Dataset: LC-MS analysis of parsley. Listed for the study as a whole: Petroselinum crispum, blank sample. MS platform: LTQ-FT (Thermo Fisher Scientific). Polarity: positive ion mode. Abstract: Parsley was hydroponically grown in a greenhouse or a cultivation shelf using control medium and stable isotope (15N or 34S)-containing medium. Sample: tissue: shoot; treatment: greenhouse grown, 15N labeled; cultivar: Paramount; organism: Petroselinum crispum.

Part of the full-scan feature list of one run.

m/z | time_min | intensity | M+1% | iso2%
885.2477 | 13.36 | 4.4e4 | - | -
193.0700 | 13.36 | 3.7e4 | - | -
738.1507 | 13.36 | 3.6e4 | 28 | -
588.0976 | 13.42 | 3.4e4 | - | -
552.5340 | 13.45 | 3.0e4 | - | -
581.6133 | 13.48 | 4.7e4 | - | -
231.0264 | 13.48 | 3.9e4 | - | -
526.2193 | 13.48 | 3.7e4 | - | -
613.9333 | 13.48 | 3.4e4 | - | -
607.1711 | 13.48 | 3.2e4 | 25 | -
630.1083 | 13.51 | 5.6e4 | 29 | -
581.5993 | 13.51 | 5.4e4 | - | -
650.0207 | 13.51 | 5.0e4 | - | -
526.2104 | 13.51 | 4.8e4 | - | -
480.4543 | 13.51 | 3.6e4 | - | -
210.0971 | 13.51 | 2.8e4 | - | -
242.0859 | 13.51 | 2.8e4 | - | -
725.2339 | 13.51 | 2.5e4 | - | -
231.0258 | 13.51 | 2.3e4 | - | -
736.7391 | 13.61 | 3.1e4 | - | -
480.4883 | 13.61 | 3.1e4 | - | -
1381.3304 | 13.61 | 2.9e4 | - | -
1105.0746 | 13.61 | 2.4e4 | - | -
183.0862 | 13.67 | 9.4e4 | 9 | -
361.1529 | 13.67 | 3.8e4 | - | -
383.0771 | 13.67 | 2.3e4 | - | -
487.0693 | 13.70 | 3.7e4 | - | -
325.1126 | 13.70 | 3.5e4 | - | -
207.0498 | 13.70 | 3.3e4 | - | -
270.1180 | 13.70 | 2.9e4 | - | -
225.0603 | 13.70 | 2.7e4 | - | -
581.1506 | 13.76 | 4.0e4 | - | -
367.0995 | 13.79 | 2.5e4 | - | -
228.1069 | 13.81 | 7.9e4 | - | -
299.1333 | 13.81 | 7.2e4 | - | -
1381.2752 | 13.81 | 4.0e4 | - | -
256.0815 | 13.81 | 2.7e4 | 29 | -
228.1073 | 13.84 | 1.2e5 | - | -
864.3185 | 13.84 | 7.8e4 | 38 | -
885.2469 | 13.84 | 5.2e4 | - | -
234.0968 | 13.84 | 4.2e4 | - | -
346.1704 | 13.84 | 2.9e4 | - | -
753.2053 | 13.84 | 2.7e4 | - | -
463.1964 | 13.84 | 2.6e4 | - | -
355.1231 | 13.84 | 2.6e4 | - | -
732.2744 | 13.84 | 2.4e4 | - | -
622.2180 | 13.87 | 9.9e4 | - | -
526.2222 | 13.87 | 6.5e4 | - | -
459.1105 | 13.87 | 5.9e4 | - | -
329.1441 | 13.87 | 5.9e4 | - | -
613.9229 | 13.87 | 5.5e4 | - | -
643.1474 | 13.87 | 5.5e4 | - | -
685.2384 | 13.87 | 4.9e4 | - | -
1026.3710 | 13.87 | 4.4e4 | - | -
1047.3002 | 13.87 | 4.2e4 | - | -
381.0555 | 13.87 | 2.6e4 | - | -
1004.5799 | 13.87 | 2.6e4 | - | -
330.1393 | 13.87 | 2.5e4 | - | -
438.1811 | 13.87 | 2.3e4 | - | -
641.2493 | 13.90 | 1.0e5 | - | -
242.1231 | 13.90 | 4.4e4 | - | -
427.1698 | 13.90 | 3.7e4 | - | -
658.2757 | 13.90 | 3.7e4 | - | -
627.2696 | 13.90 | 2.8e4 | - | -
417.1597 | 13.90 | 2.7e4 | - | -
645.1634 | 13.93 | 8.8e4 | - | -
526.2277 | 13.93 | 8.1e4 | - | -
581.6222 | 13.93 | 7.0e4 | - | -
638.2133 | 13.93 | 6.4e4 | - | -
614.2857 | 13.93 | 5.9e4 | - | -
662.2129 | 13.93 | 5.3e4 | - | -
659.1426 | 13.93 | 5.2e4 | - | -
623.2517 | 13.93 | 5.2e4 | - | -
670.0983 | 13.93 | 4.7e4 | - | -
552.5405 | 13.93 | 4.6e4 | - | -
355.1363 | 13.93 | 3.8e4 | - | -
381.0676 | 13.93 | 3.4e4 | - | -
334.8787 | 13.93 | 3.2e4 | - | -
654.2435 | 13.93 | 3.1e4 | - | -
137.0804 | 13.93 | 2.9e4 | - | -
683.1421 | 13.93 | 2.8e4 | - | -
613.9366 | 13.95 | 1.3e5 | - | -
690.6824 | 13.95 | 1.2e5 | - | -
480.4763 | 13.95 | 1.2e5 | - | -
353.0551 | 13.95 | 1.2e5 | - | -
552.5497 | 13.95 | 1.1e5 | - | -
736.7268 | 13.95 | 9.6e4 | - | -
442.0395 | 13.95 | 7.4e4 | - | -
581.6444 | 13.95 | 7.0e4 | - | -
409.2989 | 13.95 | 6.8e4 | - | -
789.3460 | 13.95 | 5.9e4 | - | -
334.8820 | 13.95 | 5.5e4 | - | -
1004.6150 | 13.95 | 5.5e4 | - | -
621.1868 | 13.95 | 5.3e4 | - | -
920.8912 | 13.95 | 5.2e4 | - | -
356.4850 | 13.95 | 5.1e4 | - | -
650.0798 | 13.95 | 5.1e4 | - | -
356.1180 | 13.95 | 4.9e4 | - | -
567.2487 | 13.95 | 4.9e4 | - | -
1227.8488 | 13.95 | 4.7e4 | - | -
480.4576 | 13.95 | 4.2e4 | - | -
196.1178 | 13.95 | 3.8e4 | - | -
409.2953 | 13.95 | 3.6e4 | - | -
442.0309 | 13.95 | 3.4e4 | - | -
385.1417 | 13.95 | 3.4e4 | - | -
177.0388 | 13.95 | 3.3e4 | - | -
356.4797 | 13.95 | 3.0e4 | - | -
723.2665 | 13.95 | 3.0e4 | - | -
442.0503 | 13.95 | 2.9e4 | - | -
480.5045 | 13.95 | 2.9e4 | - | -
334.8735 | 13.95 | 2.9e4 | - | -
650.0955 | 13.95 | 2.9e4 | - | -
315.7435 | 13.95 | 2.6e4 | - | -
613.9440 | 13.98 | 1.2e5 | - | -
577.1458 | 13.98 | 1.1e5 | - | -
917.2813 | 13.98 | 1.1e5 | 38 | -
480.4804 | 13.98 | 9.6e4 | - | -
1381.3119 | 13.98 | 9.3e4 | - | -
931.2615 | 13.98 | 8.9e4 | - | -
442.0430 | 13.98 | 6.8e4 | - | -
301.1620 | 13.98 | 6.6e4 | - | -
549.2515 | 13.98 | 6.3e4 | - | -
401.1782 | 13.98 | 5.8e4 | - | -
381.0723 | 13.98 | 5.7e4 | - | -
741.2502 | 13.98 | 5.6e4 | - | -
339.1414 | 13.98 | 5.6e4 | - | -
502.3193 | 13.98 | 5.5e4 | - | -
385.1832 | 13.98 | 5.4e4 | - | -
356.4879 | 13.98 | 4.9e4 | - | -
315.7469 | 13.98 | 4.4e4 | - | -
920.8999 | 13.98 | 4.2e4 | - | -
531.1684 | 13.98 | 3.5e4 | - | -
313.1613 | 13.98 | 2.9e4 | - | -
575.1561 | 14.00 | 9.3e4 | - | -
367.1724 | 14.00 | 7.9e4 | - | -
461.1991 | 14.00 | 7.2e4 | 37 | -
485.0984 | 14.00 | 7.0e4 | - | -
579.1976 | 14.00 | 6.8e4 | - | -
763.2621 | 14.00 | 6.3e4 | - | -
690.6711 | 14.00 | 6.2e4 | - | -
650.0465 | 14.00 | 6.1e4 | - | -
633.1724 | 14.00 | 5.9e4 | - | -
401.2143 | 14.00 | 5.6e4 | - | -
955.2626 | 14.00 | 5.6e4 | - | -
480.4653 | 14.00 | 5.4e4 | - | -
399.1986 | 14.00 | 4.9e4 | - | -
526.2131 | 14.00 | 4.8e4 | - | -
753.1770 | 14.00 | 4.8e4 | - | -
739.1980 | 14.00 | 4.7e4 | - | -
335.0735 | 14.00 | 4.1e4 | - | -
391.1364 | 14.00 | 3.7e4 | - | -
561.1787 | 14.00 | 3.6e4 | - | -
736.7395 | 14.00 | 3.6e4 | - | -
442.0264 | 14.00 | 3.4e4 | - | -
502.3126 | 14.00 | 2.3e4 | - | -
581.6133 | 14.03 | 9.1e4 | - | -
650.0372 | 14.03 | 7.9e4 | - | -
613.9252 | 14.03 | 7.2e4 | - | -
690.6610 | 14.03 | 6.4e4 | - | -
736.7052 | 14.03 | 6.2e4 | - | -
552.5327 | 14.03 | 5.8e4 | - | -
480.4710 | 14.03 | 5.6e4 | - | -
1105.0334 | 14.03 | 4.7e4 | - | -
307.0788 | 14.03 | 4.0e4 | - | -
850.0387 | 14.03 | 3.8e4 | - | -
314.1442 | 14.03 | 3.7e4 | - | -
381.0604 | 14.03 | 3.5e4 | - | -
789.3259 | 14.03 | 3.5e4 | - | -
409.2892 | 14.03 | 3.4e4 | - | -
357.1520 | 14.03 | 3.4e4 | - | -
286.1494 | 14.03 | 2.9e4 | - | -
381.0630 | 14.03 | 2.9e4 | - | -
552.5210 | 14.03 | 2.8e4 | - | -
334.8692 | 14.03 | 2.8e4 | - | -
377.0478 | 14.03 | 2.8e4 | - | -
369.1885 | 14.03 | 2.7e4 | - | -
502.3045 | 14.03 | 2.7e4 | - | -
334.8744 | 14.03 | 2.5e4 | - | -
259.1201 | 14.03 | 2.5e4 | - | -
356.4756 | 14.03 | 2.3e4 | - | -
653.1976 | 14.06 | 7.1e4 | 26 | -
339.0919 | 14.06 | 4.4e4 | - | -
253.0636 | 14.09 | 2.5e4 | - | -
183.0861 | 14.17 | 9.3e4 | 7 | -
222.0598 | 14.17 | 3.1e4 | - | -
323.1100 | 14.23 | 9.5e4 | 15 | -
183.0862 | 14.23 | 8.9e4 | 7 | -
222.0606 | 14.23 | 7.1e4 | - | -
347.0818 | 14.23 | 2.7e4 | - | -
581.6042 | 14.26 | 4.8e4 | - | -
480.4586 | 14.26 | 3.1e4 | - | -
222.0606 | 14.33 | 1.2e5 | 8 | -
552.5347 | 14.33 | 2.9e4 | - | -
242.9900 | 14.36 | 1.2e5 | 8 | 10
447.0167 | 14.36 | 4.6e4 | 20 | -
526.2376 | 14.39 | 3.1e4 | - | -
564.1763 | 14.43 | 9.7e4 | 21 | -
649.2175 | 14.43 | 2.5e4 | - | -
585.1056 | 14.46 | 1.1e5 | - | -
581.6325 | 14.49 | 3.3e4 | - | -
